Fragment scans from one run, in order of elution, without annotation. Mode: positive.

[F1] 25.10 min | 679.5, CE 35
Mass: 322.4 435.4 548.6 566.6 661.5
Relative: 11 17 39 7 100

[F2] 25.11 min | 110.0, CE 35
Mass: 89.5 98.3
Relative: 100 42

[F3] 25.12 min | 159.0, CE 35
Mass: 91.0 96.8 106.9 114.9 116.1 117.0 117.9 137.3 138.3 146.7
Relative: 4 38 46 7 6 100 6 5 5 4

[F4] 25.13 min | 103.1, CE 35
Mass: 59.9 81.9 90.8 99.7
Relative: 82 100 72 5

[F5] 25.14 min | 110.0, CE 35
Mass: 89.6 98.5
Relative: 100 36

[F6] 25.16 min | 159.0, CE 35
Mass: 91.0 96.9 107.0 114.9 116.0 117.0 118.0 128.9 141.0 146.4
Relative: 4 36 49 7 4 100 6 5 4 7

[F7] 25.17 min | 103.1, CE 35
Mass: 59.9 81.8 90.8
Relative: 54 100 53

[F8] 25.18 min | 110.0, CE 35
Mass: 89.6 98.4
Relative: 100 39

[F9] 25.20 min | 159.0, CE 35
Mass: 91.0 96.9 106.9 115.0 116.3 116.9 118.0 137.4 138.3 146.3
Relative: 5 38 47 8 5 100 6 7 4 5

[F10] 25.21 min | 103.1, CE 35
Mass: 60.0 81.8 90.8
Relative: 58 100 56

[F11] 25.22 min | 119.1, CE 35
Mass: 59.9 69.0 90.9 98.4 99.1 101.0 105.3 107.3 109.9 118.9
Relative: 24 43 31 100 8 8 6 60 91 53

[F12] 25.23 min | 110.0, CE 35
Mass: 89.6 98.4
Relative: 100 42

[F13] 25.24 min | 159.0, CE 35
Mass: 91.0 97.0 106.9 115.0 116.2 116.9 117.9 137.4 138.2 146.2
Relative: 4 41 50 8 6 100 6 8 5 6

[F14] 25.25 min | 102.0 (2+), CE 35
Mass: 59.9 81.8 90.7
Relative: 57 100 64

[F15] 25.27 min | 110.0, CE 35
Mass: 89.4 98.4
Relative: 100 62

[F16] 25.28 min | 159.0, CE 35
Mass: 91.0 96.9 106.9 114.9 116.2 116.9 118.0 129.0 137.6 146.4
Relative: 4 42 50 8 5 100 7 4 8 5

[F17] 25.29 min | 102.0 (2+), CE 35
Mass: 60.0 81.8 90.7
Relative: 59 100 55

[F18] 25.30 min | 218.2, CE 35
Mass: 87.9 94.0 100.0 119.1 136.1 176.0 176.9 197.2 200.1 201.1
Relative: 5 8 22 24 100 5 10 5 5 5

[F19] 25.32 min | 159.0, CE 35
Mass: 97.0 107.0 115.0 116.2 116.9 118.0 128.9 137.3 138.3 147.3
Relative: 39 49 7 6 100 6 4 5 4 4

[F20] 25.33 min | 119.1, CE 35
Mass: 60.0 69.1 87.1 91.0 98.4 100.4 107.3 109.9 116.3 118.9
Relative: 23 29 6 35 91 10 29 100 12 45

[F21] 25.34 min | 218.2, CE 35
Mass: 88.0 94.1 100.1 119.0 136.2 162.1 172.2 177.0 200.1 201.0
Relative: 8 9 22 24 100 10 9 19 14 11

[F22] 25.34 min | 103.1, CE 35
Mass: 60.0 81.8 82.6 90.8
Relative: 80 100 3 62

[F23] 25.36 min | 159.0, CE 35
Mass: 91.0 96.9 107.0 115.0 116.1 117.0 117.9 137.3 138.3 147.3
Relative: 6 39 47 9 5 100 6 5 5 5

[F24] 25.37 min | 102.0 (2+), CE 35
Mass: 60.0 81.9 90.7
Relative: 71 100 52

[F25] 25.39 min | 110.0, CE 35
Mass: 89.6 98.4
Relative: 100 37

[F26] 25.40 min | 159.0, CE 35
Mass: 91.0 97.0 106.9 115.0 116.9 118.0 128.9 137.4 141.0 146.3
Relative: 4 37 46 7 100 5 4 6 4 6

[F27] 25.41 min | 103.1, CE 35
Mass: 60.0 81.8 90.7 99.7
Relative: 55 100 54 5

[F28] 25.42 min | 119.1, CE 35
Mass: 60.0 69.0 91.0 98.5 107.2 108.0 109.9 110.7 113.1 118.9
Relative: 13 28 32 100 41 12 79 4 5 30

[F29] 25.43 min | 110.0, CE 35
Mass: 89.5 98.4
Relative: 100 65

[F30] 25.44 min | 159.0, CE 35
Mass: 91.0 96.9 107.0 114.9 116.9 118.0 129.0 137.4 138.3 146.2
Relative: 5 36 45 7 100 5 4 5 4 4

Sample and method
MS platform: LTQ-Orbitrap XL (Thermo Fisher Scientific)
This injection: blank or medium control
Study: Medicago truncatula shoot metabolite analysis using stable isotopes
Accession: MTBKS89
